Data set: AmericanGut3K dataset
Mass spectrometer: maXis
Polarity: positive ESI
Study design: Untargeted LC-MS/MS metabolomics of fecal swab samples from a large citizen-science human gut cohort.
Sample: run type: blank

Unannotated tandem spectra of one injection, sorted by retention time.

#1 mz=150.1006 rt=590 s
[150.1028,100.0] [91.0555,10.9] [109.0414,10.6] [123.1007,10.4] [122.0693,10.1] [124.1126,8.7] [121.0775,5.7] [109.0739,5.5]

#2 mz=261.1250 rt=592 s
[201.0718,100.0] [179.1554,88.1] [89.0590,73.8] [201.0965,69.1] [219.1629,59.5] [166.0841,57.1] [174.0918,52.4] [176.1075,50.0]

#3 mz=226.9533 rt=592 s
[90.9763,100.0] [158.9617,19.5] [159.0679,11.4] [168.0787,7.8] [184.2025,7.8] [184.9924,7.8] [186.1271,7.8] [86.0974,7.1] [167.1755,7.1] [176.9736,6.5] [212.0991,6.5] [80.9479,5.8] [184.0230,5.8]

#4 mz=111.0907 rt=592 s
[111.0918,100.0] [88.0038,9.2] [89.0018,7.2]

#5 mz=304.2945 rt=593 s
[304.2990,100.0] [212.2334,22.7] [190.0199,11.6] [91.0562,9.6] [234.9815,6.9] [226.0553,6.7] [197.1357,6.0] [164.1229,5.8] [158.9623,5.6] [245.0976,5.6] [226.9512,5.3] [97.1010,4.9] [168.0419,4.4] [191.0132,4.4] [302.1313,4.4] [302.2771,4.4] [215.0796,4.2] [302.3117,4.2] [155.9623,3.8]

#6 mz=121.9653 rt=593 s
[121.9662,100.0] [122.0712,29.7] [122.0957,13.1] [121.1036,11.0] [121.0763,10.8]

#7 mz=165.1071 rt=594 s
[124.0868,100.0] [148.0902,8.0] [125.0689,7.3] [83.0616,6.1] [147.0910,5.0]

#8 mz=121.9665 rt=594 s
[121.9654,100.0] [122.0950,19.7] [121.0760,4.8] [121.9417,3.4]

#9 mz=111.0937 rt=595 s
[111.0915,100.0] [85.0394,4.5]

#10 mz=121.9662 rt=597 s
[121.9652,100.0] [96.0634,4.6] [82.0537,4.1] [105.0708,3.8] [83.0620,3.7]

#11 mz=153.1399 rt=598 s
[153.1384,100.0] [110.0700,11.2] [112.0999,5.4] [125.1038,4.7] [112.0843,4.1] [111.0883,3.4] [125.0820,3.4]

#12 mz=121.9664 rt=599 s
[121.9653,100.0] [105.0689,8.1] [98.9500,7.2] [82.0354,4.5] [106.0240,4.5] [95.0643,2.9]

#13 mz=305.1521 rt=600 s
[91.0542,100.0] [303.1460,71.2] [212.2324,27.3] [279.0134,23.0] [169.8953,20.9] [208.1559,20.9] [286.0876,20.1] [191.0157,19.4] [208.1109,19.4] [107.9670,18.7] [190.0611,17.3] [172.1486,16.5] [219.0819,16.5] [303.1851,15.1] [147.0066,13.7]

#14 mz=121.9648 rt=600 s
[121.9656,100.0] [80.0478,8.6]

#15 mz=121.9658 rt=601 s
[121.9659,100.0] [120.0571,6.5] [118.9452,2.9] [95.0606,2.6]

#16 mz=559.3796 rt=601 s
[559.3788,100.0] [556.4777,8.6] [557.3707,8.6] [473.2595,8.1] [101.0687,7.4] [250.8902,7.1] [155.1084,6.9] [507.3114,6.4] [515.3350,6.4] [353.1673,6.2] [353.8068,6.2] [291.2619,6.0] [359.2256,6.0] [537.9659,6.0] [543.3448,6.0] [312.2964,5.7] [203.1280,5.5] [357.0648,5.5] [254.2043,5.2] [557.4739,5.2] [229.0161,5.0] [515.2992,5.0] [556.3262,4.8] [557.5436,4.8] [242.1483,4.3] [311.2878,4.3] [526.2579,4.3] [164.9190,4.0]

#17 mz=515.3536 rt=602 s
[515.3522,100.0] [284.3091,17.7] [101.0715,17.1] [513.5531,11.0] [115.0731,9.4] [389.1636,9.4] [513.3416,9.0] [313.0329,8.7] [161.0166,8.0] [291.1104,8.0] [330.0805,7.4] [375.2402,7.4] [368.1882,7.0] [512.8525,7.0] [257.2619,6.4] [469.0457,6.4] [505.4462,5.7] [512.9780,5.7]

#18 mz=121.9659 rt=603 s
[121.9652,100.0] [98.9499,5.6]

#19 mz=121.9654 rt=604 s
[121.9653,100.0] [103.9567,5.8] [107.0595,4.9] [108.9434,4.7]

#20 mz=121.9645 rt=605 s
[121.9660,100.0] [94.0647,5.8]

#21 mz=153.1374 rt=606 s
[153.1384,100.0] [125.1048,11.1] [111.0926,7.7]

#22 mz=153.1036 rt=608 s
[111.0729,100.0] [111.0938,100.0] [112.0834,88.9] [83.0599,85.2] [110.0602,70.4]

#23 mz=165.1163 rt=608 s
[124.0873,100.0] [148.0869,22.8] [125.0748,9.3] [147.0884,6.5] [83.0575,5.9] [80.9087,3.6] [125.0552,3.4] [148.0285,3.3] [84.0429,3.2] [128.9308,3.1]

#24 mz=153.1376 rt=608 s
[153.1384,100.0] [112.0644,7.2] [136.0885,4.8] [111.0883,4.1]

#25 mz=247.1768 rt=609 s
[124.0867,100.0] [165.1118,15.4] [206.1337,8.8] [125.0912,6.7] [148.0919,3.9] [205.1029,3.2] [227.1879,3.2]

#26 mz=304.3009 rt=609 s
[304.3022,100.0] [212.2375,23.2] [91.0545,17.4] [258.0033,7.0] [169.0318,4.3] [186.8087,4.3] [191.0203,4.1] [168.0340,3.7] [212.9854,3.7] [155.9569,3.5] [132.0774,3.2] [263.1257,3.2] [180.7920,3.0] [190.0202,3.0] [264.0835,3.0] [231.0856,2.9] [258.1601,2.9] [201.0704,2.7] [244.1795,2.7] [125.0807,2.6]

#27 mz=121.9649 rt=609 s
[121.9647,100.0] [82.0535,4.8]

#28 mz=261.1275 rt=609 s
[261.1285,100.0] [150.1057,8.5] [90.9767,5.4] [162.1058,5.4] [159.0803,4.3] [125.0318,4.1] [218.1634,4.0] [246.0495,3.6]

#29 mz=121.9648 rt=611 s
[121.9660,100.0] [98.9482,5.3] [103.9555,2.3]

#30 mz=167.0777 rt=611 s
[124.0863,100.0] [167.0789,10.7] [125.0845,9.6] [151.0088,7.6] [84.0614,6.6] [126.0777,3.6] [150.0659,3.6] [136.0817,3.4] [107.0614,3.3] [151.0515,3.2] [98.0588,3.1]

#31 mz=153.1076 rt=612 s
[153.1114,100.0] [98.0224,21.6] [137.0993,18.2] [138.0534,15.5] [134.0981,14.2]

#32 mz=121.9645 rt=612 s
[121.9647,100.0] [82.0636,4.0]

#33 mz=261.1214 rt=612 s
[90.9794,100.0] [177.1146,70.0] [148.0781,60.0] [181.0020,54.0] [179.0877,40.0] [243.0835,40.0] [243.8947,38.0]

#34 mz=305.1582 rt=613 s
[305.1583,100.0] [190.0181,9.6] [168.0399,9.2] [151.0136,9.0] [91.0556,8.1] [303.1111,7.9] [214.9802,6.6] [213.2250,5.7] [258.0000,5.5] [170.0299,5.3] [303.2242,5.0] [303.1447,4.4] [147.0131,3.7] [303.1724,3.7] [222.9772,3.5]

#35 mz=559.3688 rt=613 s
[557.5089,100.0] [557.3839,47.4] [85.1025,29.7] [217.0483,28.0] [504.4443,25.4] [90.9766,24.6] [203.1279,23.7] [343.2199,23.7] [82.9449,22.9] [306.9026,22.9] [526.2859,19.5] [87.0250,18.6] [414.9916,18.6] [431.6920,18.6] [542.5361,18.6] [473.2715,17.8] [557.5730,17.8] [490.0362,16.9] [477.2417,16.1] [283.2773,15.2] [393.2021,15.2] [371.2252,13.6]

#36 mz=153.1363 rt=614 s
[153.1389,100.0] [126.0733,6.9] [113.0686,6.2] [111.0885,6.0] [81.0704,5.7] [111.0656,5.5] [124.0839,5.0] [125.0855,5.0]

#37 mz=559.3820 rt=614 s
[559.3786,100.0] [557.5005,15.7] [515.3290,14.7] [518.9976,13.2] [393.0676,10.7] [478.2236,10.0] [379.8546,9.7] [184.0642,8.5] [372.2405,8.1] [457.2758,8.1] [554.3583,7.5] [145.0783,7.2] [421.3375,7.2] [90.9742,6.9] [556.3636,6.3] [286.1392,6.0] [521.0264,6.0] [556.5209,6.0] [556.0565,5.6] [282.2764,5.3] [532.5331,5.3] [516.3252,5.0]

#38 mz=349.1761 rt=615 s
[239.1030,100.0] [347.1628,93.6] [277.1502,91.5] [334.2166,59.6] [279.2420,57.4] [161.0631,55.3] [153.9972,51.1] [268.0592,51.1] [264.1296,44.7] [238.1496,38.3]

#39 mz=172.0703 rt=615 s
[130.0612,100.0] [131.0703,7.4] [149.0727,4.5] [85.0372,3.8] [87.9755,3.8]

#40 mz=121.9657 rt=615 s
[121.9668,100.0] [105.0744,5.5] [108.9494,2.6] [118.9398,2.0]

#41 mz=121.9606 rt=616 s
[83.0601,100.0] [95.0609,78.8]

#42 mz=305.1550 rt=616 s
[305.1594,100.0] [212.2346,22.5] [91.0541,15.8] [190.0207,7.7] [303.1389,7.7] [169.0370,6.3] [268.8650,5.6] [134.0986,5.4] [212.2101,4.6] [113.0590,4.4] [168.0379,4.4] [184.1115,4.2] [148.9753,4.0] [302.7570,4.0] [237.0677,3.8] [257.2432,3.8] [300.7227,3.8] [151.0137,3.7] [169.0707,3.7] [303.2262,3.7]

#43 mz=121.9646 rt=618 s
[121.9650,100.0] [80.0513,3.0]

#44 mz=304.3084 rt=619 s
[91.0557,100.0] [168.0362,97.8] [161.0103,33.7] [222.1505,33.7] [151.0088,31.5] [261.1060,27.0] [302.2683,27.0] [156.8845,25.8] [135.0876,23.6] [267.1199,22.5] [170.0261,21.4] [212.2320,18.0]

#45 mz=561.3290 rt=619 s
[559.3837,100.0] [561.3297,98.4] [559.5138,58.2] [558.3784,15.1] [516.3189,10.0] [558.5916,6.8] [559.2557,6.8] [559.2999,6.8] [435.1917,6.4] [279.1563,6.2] [175.0362,5.9] [525.3540,5.5] [285.3013,5.3] [447.2906,5.0] [559.6465,5.0] [414.4962,4.6] [503.2558,4.3] [282.2694,4.1] [554.0745,4.1] [469.3159,3.9] [554.5989,3.9] [558.9925,3.9] [515.3249,3.7] [518.9678,3.7] [559.2150,3.7]

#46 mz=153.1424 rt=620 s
[129.9287,100.0]

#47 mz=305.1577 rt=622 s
[305.1578,100.0] [303.1374,20.6] [262.9993,9.6] [213.2420,8.8] [104.0086,5.2] [91.0550,5.1] [170.0295,5.1] [247.1255,4.9] [212.2361,4.1] [168.0386,3.9] [190.0190,3.7] [148.0152,3.2] [294.9179,3.0]

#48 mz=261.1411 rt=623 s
[90.9754,100.0] [143.0782,40.0] [192.0633,40.0] [92.9764,38.7] [213.9686,38.7] [123.9435,27.5] [190.1327,27.5] [219.1427,26.2]

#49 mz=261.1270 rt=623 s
[87.9773,100.0] [217.0591,100.0] [126.0301,92.0] [196.0200,88.0] [233.0732,72.0] [222.1072,68.0]

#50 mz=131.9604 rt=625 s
[121.9658,100.0] [86.0941,28.5] [131.9600,17.0] [123.9613,4.8]

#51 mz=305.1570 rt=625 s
[305.1562,100.0] [212.2359,23.6] [303.1567,15.7] [91.0547,15.3] [169.0270,7.2] [246.1365,7.2] [168.0343,6.9] [173.1040,6.9] [151.0048,6.0] [244.1451,6.0] [183.1015,5.7] [228.1760,5.3] [263.0046,5.3] [303.2997,4.8] [303.2701,3.8]
